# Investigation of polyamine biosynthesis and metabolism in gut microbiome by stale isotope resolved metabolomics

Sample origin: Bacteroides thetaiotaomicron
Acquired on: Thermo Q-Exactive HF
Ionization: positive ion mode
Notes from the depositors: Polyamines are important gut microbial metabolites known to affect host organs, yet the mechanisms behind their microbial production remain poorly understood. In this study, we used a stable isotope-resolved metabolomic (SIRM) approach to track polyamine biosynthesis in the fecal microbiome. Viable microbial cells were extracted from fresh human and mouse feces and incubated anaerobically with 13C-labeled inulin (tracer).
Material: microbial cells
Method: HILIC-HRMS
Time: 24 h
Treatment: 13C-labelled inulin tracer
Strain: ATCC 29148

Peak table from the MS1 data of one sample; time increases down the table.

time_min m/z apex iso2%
1.13 88.0761 9.2e6 -
1.14 102.1280 1.4e7 -
1.17 102.1280 1.4e7 -
1.18 100.0760 1.1e7 -
1.19 88.0761 8.4e6 -
1.25 100.0760 1.1e7 -
1.27 102.1280 1.4e7 -
1.28 88.0761 8.5e6 -
1.29 163.1327 5.2e6 -
1.30 338.3411 3.2e7 -
1.50 88.0761 7.9e6 -
1.57 88.0761 7.7e6 -
1.72 389.2532 4.0e6 -
1.72 294.8607 3.8e6 -
1.74 357.2140 6.5e6 -
1.84 300.1984 1.1e7 -
1.84 88.0761 6.4e6 -
1.88 300.7000 3.8e6 -
1.90 279.1588 6.0e6 -
1.90 282.2788 3.5e6 -
1.93 430.2431 1.0e7 -
1.93 460.2689 3.8e6 5
1.93 415.2109 3.2e6 -
2.01 88.0761 5.7e6 -
2.03 432.2373 8.0e6 5
2.03 243.1827 6.0e6 -
2.04 316.2115 2.4e7 2
2.04 326.7046 3.7e6 -
2.05 244.1906 5.6e6 9
2.06 245.1858 3.7e6 -
2.14 189.1232 1.5e7 -
2.14 229.1545 1.1e7 -
2.14 215.1388 1.1e7 -
2.14 231.1701 7.4e6 -
2.14 219.1337 7.1e6 -
2.14 229.1181 5.7e6 -
2.14 243.1337 5.4e6 8
2.14 203.1389 5.4e6 -
2.14 247.1286 4.6e6 18
2.14 246.1446 4.3e6 -
2.14 286.1758 3.7e6 -
2.14 261.1442 3.7e6 67
2.14 260.1602 3.5e6 -
2.14 233.1494 3.2e6 -
2.15 175.1076 7.4e6 -
2.15 244.1290 5.0e6 -
2.23 230.1133 4.6e6 -
2.24 432.2374 4.7e6 5
2.27 279.1588 8.2e6 -
2.27 376.3416 5.3e6 -
2.27 348.3103 4.2e6 -
2.27 211.1439 3.3e6 -
2.32 130.0498 2.3e7 -
2.32 176.0916 6.9e6 -
2.32 161.0919 5.0e6 -
2.32 147.0763 4.8e6 -
2.32 228.1956 4.7e6 -
2.32 187.1076 4.5e6 -
2.33 88.0761 6.0e6 -
2.33 245.1280 3.6e6 -
2.34 282.2788 1.1e7 -
2.34 199.1075 5.1e6 -
2.35 102.1280 1.3e7 -
2.35 251.1499 4.7e6 -
2.37 104.0709 3.5e6 -
2.38 235.1187 1.7e7 -
2.45 88.0761 6.4e6 -
2.45 104.0709 4.4e6 -
2.49 132.1019 2.2e7 -
2.49 102.1280 1.5e7 -
2.51 104.0709 3.8e6 -
2.52 166.0861 6.0e7 -
2.52 212.0949 1.2e7 -
2.52 120.0809 8.7e6 -
2.56 120.0808 7.1e6 -
2.57 209.1031 5.0e6 -
2.61 88.0761 6.3e6 -
2.62 86.0969 9.4e6 -
2.64 102.1280 1.8e7 -
2.66 133.1052 6.3e6 -
2.74 132.1018 9.2e7 -
2.74 86.0969 1.1e7 -
2.76 130.0499 4.7e6 -
2.77 86.0969 1.1e7 -
2.77 118.0864 9.0e6 -
2.77 258.1098 8.5e6 -
2.77 88.0761 6.9e6 -
2.77 148.0603 6.8e6 -
2.77 150.0582 5.7e6 -
2.81 88.0761 6.9e6 -
2.81 162.1123 4.2e6 -
2.86 88.0761 6.5e6 -
2.93 88.0761 6.5e6 -
2.96 88.0761 6.7e6 -
2.99 169.0970 3.3e6 -
3.07 330.3362 7.9e6 3
3.07 155.0814 5.1e6 -
3.07 302.3049 4.8e6 -
3.08 88.0761 6.9e6 -
3.13 88.0761 6.8e6 -
3.19 248.2217 3.6e6 -
3.26 88.0761 7.6e6 -
3.27 338.3411 3.7e7 -
3.34 383.3990 7.3e6 3
3.39 102.1280 1.2e7 -
3.50 88.0761 1.1e7 -
3.59 100.0760 1.5e7 -
3.59 132.1019 7.5e6 -
3.74 88.0761 1.4e7 -
3.80 274.2737 1.1e7 2
3.81 163.1327 1.3e7 -
3.94 88.0761 1.2e7 -
3.96 231.1701 8.4e6 1
3.96 102.1280 4.7e6 -
3.96 114.0915 4.4e6 -
4.03 88.0761 1.2e7 -
4.07 272.1852 4.0e7 2
4.08 218.2112 7.5e6 -
4.08 221.1695 6.6e6 -
4.08 217.1544 6.3e6 -
4.11 246.2061 7.6e6 3
4.11 118.0863 6.6e6 -
4.12 202.1799 1.1e8 1
4.12 248.2217 8.9e7 1
4.12 203.1389 1.9e7 -
4.12 233.1493 1.1e7 -
4.12 366.2131 4.7e6 -
4.13 235.1187 9.7e7 4
4.13 189.1232 7.3e7 -
4.13 215.1388 5.6e7 -
4.13 229.1545 4.1e7 1
4.13 175.1076 3.8e7 -
4.13 219.1337 2.6e7 -
4.13 251.1500 2.1e7 -
4.13 237.1343 1.6e7 6
4.13 262.1184 1.5e7 -
4.13 246.1446 1.3e7 3
4.13 118.0864 1.1e7 -
4.13 286.1758 9.9e6 -
4.13 260.1602 9.8e6 -
4.13 161.0919 8.8e6 -
4.13 272.1602 8.4e6 -
4.13 223.1075 7.8e6 -
4.13 333.1552 6.9e6 -
4.13 263.1387 6.8e6 -
4.13 269.1605 6.7e6 -
4.13 205.1181 5.8e6 -
4.13 343.1972 4.6e6 -
4.13 247.1110 4.4e6 -
4.13 290.1706 4.1e6 -
4.13 279.1336 3.5e6 -
4.13 306.1445 3.2e6 -
4.13 86.0969 3.2e6 -
4.14 166.0861 2.6e8 -
4.14 120.0809 4.6e7 -
4.14 212.1028 2.1e7 -
4.14 187.1076 6.9e6 9
4.14 102.1280 6.1e6 -
4.15 276.1341 3.8e6 -
4.17 255.1449 4.6e6 -
4.22 294.1543 9.3e6 -
4.22 328.1387 5.1e6 -
4.35 130.0499 1.1e7 -
4.41 132.1019 2.3e7 -
4.41 130.0499 1.5e7 -
4.46 130.0499 1.6e7 -
4.50 268.1037 1.4e7 2
4.50 88.0762 6.0e6 -
4.51 114.0664 5.2e6 -
4.51 118.0864 4.5e6 -
4.54 118.0864 4.2e6 -
4.59 102.1280 3.6e6 -
4.60 88.0761 6.4e6 -
4.66 88.0761 6.3e6 -
4.67 209.1031 4.4e7 -
4.67 136.0617 2.2e7 -
4.68 338.3412 1.8e7 3
4.68 230.1133 1.5e7 -
4.74 88.0761 6.2e6 -
4.75 115.0697 4.7e6 -
4.75 102.1281 3.2e6 -
4.81 114.0663 1.4e8 -
4.81 227.1248 1.6e7 1
4.81 217.1181 6.6e6 -
4.81 451.4000 3.8e6 6
4.82 202.1800 2.5e7 1
4.82 88.0761 6.5e6 -
4.92 120.0809 3.2e7 1
4.94 167.0895 2.5e7 -
4.94 503.4201 4.3e6 8
4.98 118.0864 3.8e6 -
5.02 100.0760 7.5e6 -
5.06 118.0864 4.3e6 -
5.07 88.0762 6.3e6 -
5.08 187.1076 1.4e7 -
5.17 302.1244 1.1e7 2
5.24 137.0457 7.1e7 -
5.26 88.0761 6.3e6 -
5.28 268.1401 1.4e7 -
5.29 280.1388 4.3e6 3
5.30 74.0606 3.8e6 -
5.31 100.0760 7.9e6 -
5.31 88.0761 6.1e6 -
5.32 244.1290 1.7e7 -
5.32 176.0916 1.5e7 -
5.32 195.0875 1.3e7 -
5.35 74.0606 4.1e6 -
5.36 86.0969 1.9e7 -
5.37 177.0869 3.9e6 -
5.38 74.0606 4.4e6 -
5.40 86.0969 2.0e7 -
5.42 88.0761 5.3e6 -
5.42 74.0606 4.1e6 -
5.45 86.0969 2.5e7 -
5.45 301.1503 8.2e6 2
5.51 88.0761 5.6e6 -
5.51 274.1394 3.5e6 -
5.53 469.4358 7.0e6 -
5.53 100.0760 6.7e6 -
5.53 132.0958 3.4e6 -
5.57 86.0969 5.9e7 -
5.59 115.0868 3.1e7 -
5.59 86.0969 6.3e7 -
5.59 88.0761 5.4e6 -
5.59 132.1075 3.7e6 -
5.60 227.1136 1.8e7 1
5.60 132.1064 3.3e6 -
5.64 132.1017 5.8e8 -
5.64 86.0969 7.0e7 -
5.64 147.0763 1.6e7 -
5.64 253.1292 4.6e6 6
5.65 133.1052 4.4e7 -
5.65 87.1002 4.2e6 -
5.65 148.0603 3.6e6 -
5.68 133.1054 3.8e7 -
5.72 150.0582 1.7e7 -
5.73 173.0920 8.8e6 -
5.73 213.0980 4.7e6 -
5.74 86.0969 5.2e7 -
5.78 88.0761 5.5e6 -
5.79 133.0317 4.0e6 -
5.83 88.0761 6.0e6 -
5.86 150.0582 1.2e8 -
5.91 86.0969 4.7e7 -
5.91 100.0760 7.2e6 -
5.94 150.0581 1.9e8 -
5.94 152.0540 9.3e6 -
5.94 104.0531 5.9e6 -
5.95 244.1289 1.1e7 -
5.99 150.0581 2.1e8 5
5.99 133.0317 2.2e7 -
5.99 104.0531 5.5e6 -
6.00 100.0760 6.8e6 -
6.08 184.0637 6.9e6 -
6.12 150.0581 1.1e8 -
6.12 86.0969 1.9e7 -
6.12 203.1024 3.7e6 -
6.13 225.0979 1.3e7 -
6.13 112.0507 6.7e6 -
6.13 88.0761 5.8e6 -
6.21 88.0761 5.4e6 -
6.27 86.0969 6.2e6 -
6.28 132.1019 4.2e7 -
6.28 150.0582 3.2e7 -
6.28 100.0760 8.2e6 -
6.28 88.0761 6.0e6 -
6.29 338.3412 2.2e7 -
6.34 88.0761 5.7e6 -
6.34 159.0916 4.9e6 -
6.36 409.1865 4.6e6 4
6.37 205.0969 1.1e8 -
6.37 188.0704 2.8e7 -
6.37 72.0814 4.0e6 -
6.38 88.0761 5.7e6 -
6.43 138.0549 1.0e7 -
6.43 129.1023 9.3e6 -
6.44 88.0762 6.5e6 -
6.47 102.1281 3.3e6 -
6.58 212.0949 6.3e6 -
6.63 88.0762 5.6e6 -
6.68 72.0814 1.0e7 -
6.70 148.0967 6.1e6 -
6.74 72.0814 1.3e7 -
6.75 88.0761 5.2e6 -
6.79 72.0814 1.7e7 -
6.79 244.0926 4.5e6 -
6.83 455.4201 5.5e6 -
6.86 72.0814 2.3e7 -
6.86 130.0862 6.7e6 -
6.87 88.0761 5.3e6 -
6.88 119.0900 1.3e7 -
6.92 72.0814 2.7e7 -
6.92 130.0862 8.9e6 -
6.94 118.0862 2.7e8 -
6.96 130.0862 1.1e7 -
6.98 119.0900 1.5e7 -
7.00 88.0761 4.8e6 -
7.04 72.0814 2.2e7 -
7.04 88.0761 5.3e6 -
7.10 130.0863 1.7e7 -
7.10 288.2026 5.4e6 -
7.10 260.1966 4.0e6 -
7.15 152.0566 2.0e7 -
7.15 102.1282 3.4e6 -
7.17 119.0899 4.7e6 -
7.20 121.0875 4.2e6 -
7.21 70.0657 3.7e6 -
7.23 130.0863 6.9e6 -
7.24 88.0761 5.2e6 -
7.24 102.1280 4.0e6 -
7.24 267.1197 3.7e6 -
7.26 116.0706 3.0e8 -
7.28 118.0865 2.5e7 -
7.28 152.0566 1.4e7 -
7.29 102.1280 4.0e6 -
7.31 121.0874 7.1e6 -
7.36 88.0761 5.3e6 -
7.38 70.0657 7.2e6 -
7.38 453.4044 4.7e6 -
7.39 116.0706 4.4e8 -
7.39 121.0875 7.2e6 -
7.39 231.1337 6.5e6 -
7.46 70.0658 6.7e6 -
7.47 189.1232 3.9e6 -
7.48 130.1590 4.3e6 -
7.49 70.0658 6.6e6 -
7.50 116.0754 3.5e6 -
7.52 88.0762 5.7e6 -
7.53 102.1280 4.6e6 -
7.54 136.0757 3.3e6 -
7.63 182.0810 8.9e7 -
7.64 165.0545 6.5e6 -
7.64 136.0756 4.7e6 -
7.65 158.0923 1.4e7 -
7.65 88.0761 5.4e6 -
7.66 102.1282 3.8e6 -
7.73 166.0531 2.2e7 4
7.77 162.1123 7.4e7 -
7.77 102.1280 5.1e6 -
7.77 117.0741 3.7e6 -
7.78 88.0761 5.6e6 -
7.79 260.1966 1.2e7 -
7.79 213.0981 3.6e6 -
7.87 102.1280 4.4e6 -
7.92 100.0760 7.6e6 -
7.92 146.1174 3.7e6 -
7.93 88.0761 5.8e6 -
7.93 256.0812 4.8e6 2
7.93 288.2026 4.7e6 -
8.00 175.1076 5.9e7 2
8.05 88.0761 5.7e6 -
8.09 102.1280 4.7e6 -
8.10 246.1810 1.4e7 1
8.10 274.1870 6.4e6 2
8.12 88.0762 5.5e6 -
8.12 104.0709 4.4e6 -
8.18 148.0603 3.2e6 -
8.22 102.1280 4.7e6 -
8.30 321.1716 7.7e6 -
8.31 88.0761 5.4e6 -
8.36 212.0949 1.3e7 -
8.36 168.0766 4.9e6 -
8.39 102.1280 4.7e6 -
8.46 120.0656 5.3e7 -
8.48 102.0553 6.9e6 -
8.48 88.0761 5.3e6 -
8.57 102.0552 1.1e7 -
8.58 74.0606 3.8e6 -
8.59 120.0656 1.1e8 1
8.60 148.0603 6.7e6 -
8.60 252.1075 4.5e6 2
8.62 102.0553 1.1e7 -
8.62 121.0690 6.0e6 -
8.63 88.0761 5.7e6 -
8.63 74.0606 4.6e6 -
8.65 246.1809 1.7e7 -
8.65 102.0552 1.1e7 -
8.69 341.6847 5.3e6 -
8.70 274.1870 6.8e6 -
8.70 88.0761 5.4e6 -
8.70 74.0606 3.8e6 -
8.78 284.0253 5.8e6 2
8.81 102.1280 5.3e6 -
8.81 108.0558 3.5e6 -
8.82 146.0810 5.3e6 -
8.84 277.6556 1.6e7 -
8.86 247.1398 3.2e6 -
8.88 90.0554 2.4e7 -
8.89 258.1097 1.3e8 1
8.90 156.0766 1.4e8 -
8.90 110.0715 8.0e6 -
8.90 111.0555 7.6e6 -
8.90 108.0559 5.2e6 -
8.92 88.0761 5.7e6 -
8.92 132.0656 4.5e6 -
8.96 174.0872 6.3e6 -
8.97 88.0761 5.2e6 -
8.99 90.0553 7.7e7 -
9.01 88.0761 5.5e6 -
9.01 132.0656 5.4e6 -
